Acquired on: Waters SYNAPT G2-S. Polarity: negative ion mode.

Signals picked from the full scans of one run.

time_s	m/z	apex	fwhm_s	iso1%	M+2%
71	380.004	7.7e2	24	-	-
71	338.002	5.2e2	20	-	-
75	190.966	1.8e3	13	-	-
75	338.945	7.7e2	12	-	-
75	266.979	4.0e2	20	-	-
75	218.012	3.7e2	21	-	-
79	248.968	1.3e3	17	-	-
79	485.087	1.3e3	21	-	-
79	257.077	1.2e3	17	-	-
79	245.093	1.1e3	21	-	-
79	327.085	1.1e3	17	-	-
79	423.995	7.1e2	17	-	-
79	445.976	6.7e2	21	-	-
79	439.973	6.7e2	20	-	-
79	384.983	5.8e2	24	-	-
79	317.076	4.1e2	25	-	-
83	216.033	1.8e3	17	-	-
83	329.049	1.2e3	28	-	-
83	186.931	6.3e2	40	-	-
83	346.054	5.5e2	20	-	-
83	172.062	5.2e2	52	-	-
83	352.115	4.1e2	28	-	-
83	130.966	3.5e2	24	-	-
88	152.071	1.8e3	24	-	-
88	267.073	1.5e3	24	-	-
88	290.088	1.2e3	15	-	-
88	190.012	9.4e2	15	-	-
88	392.061	8.3e2	17	-	-
88	166.013	7.9e2	20	-	-
88	118.029	5.5e2	15	-	-
88	212.020	4.8e2	24	-	-
91	163.026	1.6e3	24	-	-
91	103.040	1.1e3	15	-	-
91	212.054	8.6e2	25	-	-
91	369.043	3.8e2	17	-	-
95	143.035	1.8e3	15	-	-
95	135.032	1.5e3	28	-	-
95	174.956	8.2e2	32	-	-
95	145.931	6.4e2	20	-	-
100	307.991	1.8e3	17	-	-
100	290.035	1.6e3	12	-	-
100	305.053	1.0e3	25	-	-
100	652.080	8.0e2	17	-	-
100	211.022	4.3e2	20	-	-
103	217.072	9.5e2	22	-	-
108	435.140	1.4e3	32	-	-
108	159.067	6.6e2	45	-	-
111	101.024	1.8e3	17	-	-
111	421.171	1.7e3	29	-	-
111	229.071	1.4e3	24	-	-
111	293.033	1.2e3	17	-	-
111	417.103	1.0e3	21	-	-
111	169.051	9.0e2	13	-	-
116	325.052	1.7e3	20	-	-
116	166.051	1.4e3	29	-	-
116	405.101	1.1e3	21	-	-
116	285.061	1.0e3	34	-	-
116	171.066	8.4e2	20	-	-
120	415.088	1.8e3	16	-	-
120	433.134	1.7e3	29	-	-
120	187.061	1.5e3	21	-	-
120	317.088	1.4e3	37	-	-
120	355.064	1.3e3	16	-	-
120	455.119	1.0e3	37	-	-
120	427.086	9.3e2	34	-	-
124	402.149	1.6e3	29	-	-
124	389.145	1.0e3	45	-	-
132	315.018	9.5e2	50	-	-
137	355.103	1.6e3	45	-	-
137	231.033	1.0e3	29	-	-
137	251.056	7.1e2	41	-	-
141	301.002	1.7e3	25	-	-
141	479.120	1.1e3	21	-	-
145	299.023	1.9e3	21	-	-
145	341.034	1.8e3	34	-	-
145	391.161	1.4e3	41	-	-
145	409.114	1.2e3	29	-	-
145	257.103	1.1e3	24	-	-
145	221.046	1.1e3	41	-	-
149	301.039	1.9e3	34	-	-
149	419.192	1.8e3	46	-	-
149	332.119	1.7e3	33	-	-
149	443.192	1.7e3	34	-	-
149	219.066	1.6e3	16	-	-
149	169.087	1.3e3	34	-	-
149	396.100	1.2e3	16	-	-
149	443.158	1.1e3	24	-	-
149	437.108	9.1e2	16	-	-
153	331.091	1.6e3	21	-	-
153	335.078	1.3e3	16	-	-
153	441.178	1.3e3	20	-	-
153	179.071	6.5e2	29	-	-
158	429.177	1.7e3	29	-	-
158	411.129	1.1e3	17	-	-
161	341.125	1.8e3	44	-	-
161	244.120	1.7e3	37	-	-
161	330.101	5.9e2	46	-	-
166	308.118	1.7e3	25	-	-
178	317.034	7.8e2	29	-	-
178	393.120	6.1e2	69	-	-
181	461.202	1.0e3	29	-	-
181	473.102	6.1e2	29	-	-
186	247.062	5.8e2	37	-	-
186	273.171	5.7e2	33	-	-
190	256.119	1.7e3	54	-	-
190	205.050	1.4e3	32	-	-
190	409.113	1.4e3	22	-	-
190	197.119	7.1e2	17	-	-
190	227.092	6.7e2	37	-	-
190	345.538	6.0e2	70	-	-
190	455.155	5.7e2	24	-	-
190	257.140	4.0e2	29	-	-
190	495.152	3.2e2	42	-	-
195	381.118	1.8e3	24	-	-
195	299.024	1.7e3	17	-	-
195	346.133	1.5e3	25	-	-
195	289.166	1.4e3	13	-	-
195	371.133	1.1e3	22	-	-
195	221.046	8.1e2	25	-	-
195	315.018	7.9e2	25	-	-
195	270.135	7.2e2	37	-	-
195	181.087	6.3e2	32	-	-
195	167.021	3.5e2	25	-	-
198	273.044	1.4e3	25	-	-
198	203.129	1.1e3	29	-	-
198	134.061	6.7e2	25	-	-
198	289.120	4.5e2	37	-	-
198	452.128	4.4e2	20	-	-
203	269.102	1.5e3	24	-	-
203	251.090	1.5e3	20	-	-
203	163.040	1.2e3	24	-	-
203	333.192	1.1e3	44	-	-
203	189.054	1.1e3	25	-	-
203	313.038	1.0e3	90	-	-
203	318.137	1.0e3	32	-	-
203	331.091	8.3e2	33	-	-
203	215.129	5.9e2	54	-	-
203	433.169	5.6e2	45	-	-
207	413.181	5.9e2	15	-	-
207	391.160	3.0e2	50	-	-
210	471.183	1.8e3	25	32	-
210	477.177	1.8e3	15	-	-
210	313.166	1.7e3	40	-	-
210	253.107	1.6e3	15	-	-
210	301.166	5.2e2	24	-	-
210	388.169	3.7e2	37	-	-
210	463.125	3.6e2	54	-	-
215	164.072	1.8e3	15	-	-
215	407.192	1.3e3	42	-	-
215	247.028	5.6e2	50	-	-
215	241.145	5.3e2	20	-	-
215	179.055	4.7e2	40	-	-
215	151.077	4.6e2	29	-	-
218	457.171	1.2e3	52	-	-
218	163.076	4.2e2	33	-	-
218	345.120	3.9e2	37	-	-
218	505.135	2.8e2	17	-	-
223	275.052	1.3e3	17	-	-
223	217.049	1.3e3	17	-	-
223	309.044	1.1e3	17	-	-
223	327.054	6.3e2	33	-	-
223	455.149	4.9e2	49	-	-
223	414.166	4.8e2	28	-	-
227	451.121	1.8e3	17	-	-
227	333.065	1.8e3	29	-	-
227	413.109	1.6e3	13	-	-
227	419.155	1.2e3	25	-	-
227	353.034	1.0e3	20	-	-
227	235.098	9.0e2	25	-	-
227	467.153	7.9e2	65	-	-
227	253.144	6.1e2	44	-	-
227	273.076	5.7e2	32	-	-
227	515.210	4.3e2	40	-	-
227	344.118	4.0e2	28	-	-
227	430.178	4.0e2	42	-	-
227	497.201	3.8e2	53	-	-
227	167.918	2.3e2	49	-	-
232	513.170	1.9e3	17	-	-
232	199.134	1.3e3	15	-	-
232	392.182	1.0e3	28	-	-
232	497.105	8.6e2	37	-	-
232	305.102	8.0e2	62	-	-
232	213.114	7.8e2	25	-	-
232	419.096	7.1e2	49	-	-
232	297.098	6.7e2	20	-	-
232	247.096	6.4e2	44	-	-
232	297.169	4.4e2	52	-	-
232	359.169	3.5e2	40	-	-
235	471.185	1.8e3	17	-	-
235	119.050	1.5e3	28	-	-
235	311.149	1.4e3	28	-	-
235	201.113	1.3e3	25	-	-
235	475.124	6.2e2	24	-	-
235	467.114	4.7e2	37	-	-
235	521.126	2.9e2	37	-	-
239	355.104	1.8e3	37	-	-
239	191.072	1.3e3	73	-	-
239	201.022	1.2e3	12	-	-
239	495.110	1.1e3	20	-	-
239	181.051	3.2e2	20	-	-
